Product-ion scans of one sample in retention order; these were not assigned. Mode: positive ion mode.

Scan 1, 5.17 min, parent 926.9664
133.089   4; 148.112   100; 149.115   6; 366.166   8; 470.192   8; 561.307   13

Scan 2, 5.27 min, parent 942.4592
70.066   13; 86.097   4; 136.076   5; 148.112   100; 185.092   4; 192.102   25; 327.207   3; 366.166   20; 470.192   7; 516.250   9; 639.289   4; 652.296   10; 881.407   8; 942.462   12

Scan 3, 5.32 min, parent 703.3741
58.066   7; 583.284   22; 600.308   15; 616.308   9; 644.302   5; 659.384   100; 703.373   7

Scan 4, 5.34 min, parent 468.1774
82.876   3; 166.086   9; 182.081   6; 210.076   4; 267.077   4; 269.092   9; 309.088   13; 310.094   3; 311.103   100; 327.098   30; 329.114   15; 345.109   9; 432.154   6; 450.164   3

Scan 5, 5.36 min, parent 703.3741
58.066   7; 113.071   3; 583.285   17; 600.309   14; 616.306   11; 644.305   4; 659.385   100; 703.380   4

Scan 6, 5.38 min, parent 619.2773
78.014   5; 166.086   21; 182.081   8; 194.082   12; 261.087   46; 315.134   10; 398.170   9; 434.173   19; 452.183   70; 482.192   100; 496.208   7; 589.266   15; 617.399   6; 619.275   63

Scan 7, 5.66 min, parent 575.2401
122.097   6; 133.028   40; 149.060   31; 150.067   6; 165.055   20; 175.039   66; 201.055   18; 205.134   6; 233.128   9; 234.114   6; 251.139   10; 261.055   6; 293.081   11; 325.107   100

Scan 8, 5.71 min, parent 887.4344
70.066   23; 120.081   6; 131.049   5; 148.112   8; 207.149   7; 259.108   12; 279.134   31; 346.141   5; 524.256   7; 537.397   4; 550.240   9; 828.359   19; 859.436   16; 887.433   100

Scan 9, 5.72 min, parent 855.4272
70.066   11; 148.112   100; 192.102   21; 259.108   4; 279.134   11; 383.160   5; 516.249   3; 565.266   8; 794.376   3; 855.430   11

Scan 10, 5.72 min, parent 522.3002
60.081   7; 127.033   10; 145.043   19; 185.099   8; 258.745   3; 258.775   3; 275.201   4; 419.235   8; 478.310   100; 522.305   6

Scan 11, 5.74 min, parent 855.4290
70.066   10; 148.112   100; 192.102   25; 259.108   4; 279.134   13; 383.160   4; 565.265   7; 794.375   4; 855.428   10

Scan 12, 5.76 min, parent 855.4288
70.066   9; 148.112   100; 192.102   26; 279.134   12; 383.160   5; 565.266   8; 794.375   4; 855.426   8

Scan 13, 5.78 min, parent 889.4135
70.066   10; 148.112   100; 192.102   23; 279.134   16; 550.232   3; 599.248   6; 828.365   4; 889.413   10

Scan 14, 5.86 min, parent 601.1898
204.102   3; 261.087   26; 289.052   2; 353.136   14; 398.172   5; 418.179   2; 464.180   7; 515.189   15; 557.199   79; 601.189   100

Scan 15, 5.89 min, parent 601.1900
168.182   4; 204.102   8; 248.913   4; 261.087   100; 313.118   6; 385.659   5; 390.179   5; 398.171   22; 418.174   9; 436.188   9; 464.181   29; 557.196   26; 566.317   5; 601.188   26

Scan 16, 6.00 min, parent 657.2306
115.026   5; 185.887   4; 464.123   65; 507.141   34; 616.174   7; 657.227   100

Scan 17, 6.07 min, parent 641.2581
100.112   8; 418.136   5; 448.148   100; 491.166   35; 537.386   4; 587.840   4; 641.255   98

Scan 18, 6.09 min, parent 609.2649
130.864   6; 233.068   6; 243.065   5; 305.027   26; 328.309   5; 343.196   23; 361.206   43; 373.125   9; 403.215   58; 413.092   7; 445.228   6; 565.284   14; 591.179   11; 609.272   100

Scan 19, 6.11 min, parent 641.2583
418.137   4; 448.148   100; 491.166   35; 492.174   5; 641.254   45

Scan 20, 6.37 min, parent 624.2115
58.066   60; 70.066   4; 127.040   6; 141.001   13; 159.030   3; 180.048   26; 191.144   11; 198.058   84; 226.053   100; 231.051   4; 273.094   5; 330.155   9; 358.147   14; 376.159   5

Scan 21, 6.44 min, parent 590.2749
73.029   38; 195.065   47; 257.081   7; 281.117   5; 305.080   3; 309.112   9; 337.107   29; 353.139   5; 381.133   14; 440.207   28; 459.180   4; 528.334   5; 531.201   18; 590.275   100

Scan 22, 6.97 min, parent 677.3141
82.883   3; 142.841   3; 269.055   3; 358.322   3; 392.426   3; 437.179   21; 481.207   7; 520.527   3; 609.170   3; 677.315   100

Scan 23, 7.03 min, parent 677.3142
133.101   1; 179.107   2; 235.850   2; 388.126   1; 395.400   2; 437.178   17; 481.203   11; 529.516   2; 677.314   100

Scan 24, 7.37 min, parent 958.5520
71.050   8; 81.071   12; 137.060   7; 232.134   8; 245.154   11; 263.164   10; 349.237   7; 504.296   16; 698.427   58; 778.496   5; 796.500   100; 860.481   12; 940.545   6; 958.552   63

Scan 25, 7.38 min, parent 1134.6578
148.112   5; 273.184   5; 291.195   9; 335.258   17; 458.289   4; 532.326   8; 792.541   4; 810.552   100; 852.565   4; 888.562   6; 936.583   13; 954.592   11; 972.604   57; 1134.658   37

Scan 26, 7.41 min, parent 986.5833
71.050   5; 81.071   10; 273.185   9; 275.201   6; 291.195   12; 302.175   6; 335.258   7; 349.237   12; 532.328   11; 726.458   50; 824.531   100; 888.510   12; 968.577   5; 986.583   61

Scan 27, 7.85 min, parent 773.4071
81.071   2; 93.070   3; 95.086   3; 109.102   2; 133.101   2; 147.117   3; 184.073   64; 185.077   9; 465.210   17; 481.207   5; 533.268   2; 549.267   13; 745.920   3; 773.408   100

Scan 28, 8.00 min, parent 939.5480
524.169   3; 556.196   61; 569.204   6; 597.202   9; 629.225   100; 661.251   37

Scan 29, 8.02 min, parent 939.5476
556.196   88; 569.203   6; 587.213   3; 597.210   6; 629.224   100; 661.251   13

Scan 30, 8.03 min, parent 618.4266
83.086   100; 107.086   73; 119.086   76; 121.101   93; 133.101   66; 145.101   100; 167.107   66; 177.055   98; 181.122   85; 197.133   72; 221.154   87; 233.154   100; 255.174   70; 618.425   65

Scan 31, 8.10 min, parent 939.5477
556.196   100; 569.204   5; 597.217   6; 629.224   99; 661.251   11

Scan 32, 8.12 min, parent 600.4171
93.070   60; 107.086   79; 109.102   60; 119.086   78; 121.101   92; 133.101   77; 145.101   100; 157.101   99; 159.117   81; 171.117   79; 185.132   59; 197.133   65; 221.154   83; 255.174   93

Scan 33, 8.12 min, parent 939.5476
556.196   95; 569.203   4; 597.217   5; 629.225   100; 661.250   14

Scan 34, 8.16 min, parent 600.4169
93.070   53; 107.086   75; 119.086   61; 121.101   80; 133.101   67; 145.101   84; 157.101   83; 159.117   86; 167.107   59; 171.117   77; 197.133   63; 221.154   100; 233.154   58; 255.174   99

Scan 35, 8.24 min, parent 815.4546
86.097   2; 184.073   49; 185.077   7; 243.084   4; 333.204   8; 373.236   2; 491.263   3; 505.241   21; 533.273   2; 537.254   2; 551.283   11; 623.306   3; 718.383   2; 815.453   100

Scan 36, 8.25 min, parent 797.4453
69.071   1; 149.096   1; 184.074   4; 287.162   2; 315.194   3; 505.241   32; 519.293   4; 533.272   18; 635.389   1; 797.441   100

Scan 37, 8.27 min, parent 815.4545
86.097   2; 95.086   1; 184.073   37; 185.077   5; 243.084   4; 333.203   6; 491.262   2; 505.241   23; 523.251   3; 533.275   2; 551.283   10; 623.305   2; 718.387   2; 815.453   100

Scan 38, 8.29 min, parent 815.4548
184.073   56; 185.077   7; 243.084   3; 333.202   3; 347.183   2; 491.262   3; 505.241   16; 523.251   7; 533.272   5; 551.281   7; 718.386   2; 815.452   100

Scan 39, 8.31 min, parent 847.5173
60.045   1; 91.039   1; 95.086   1; 107.086   1; 109.101   1; 184.073   2; 335.257   1; 351.214   4; 519.294   16; 551.283   1; 569.293   17; 667.642   1; 685.464   1; 847.517   100

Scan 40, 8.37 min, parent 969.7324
393.297   12; 409.292   48; 496.361   100

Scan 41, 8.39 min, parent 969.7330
393.298   13; 409.292   50; 496.361   100

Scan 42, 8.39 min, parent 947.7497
236.149   10; 456.369   16; 474.379   100

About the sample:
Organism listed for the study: Viridiplantae
MS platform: Orbitrap Fusion
Setting: botanical garden, adult live plants
Title: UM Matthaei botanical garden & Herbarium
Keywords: Plant peptides
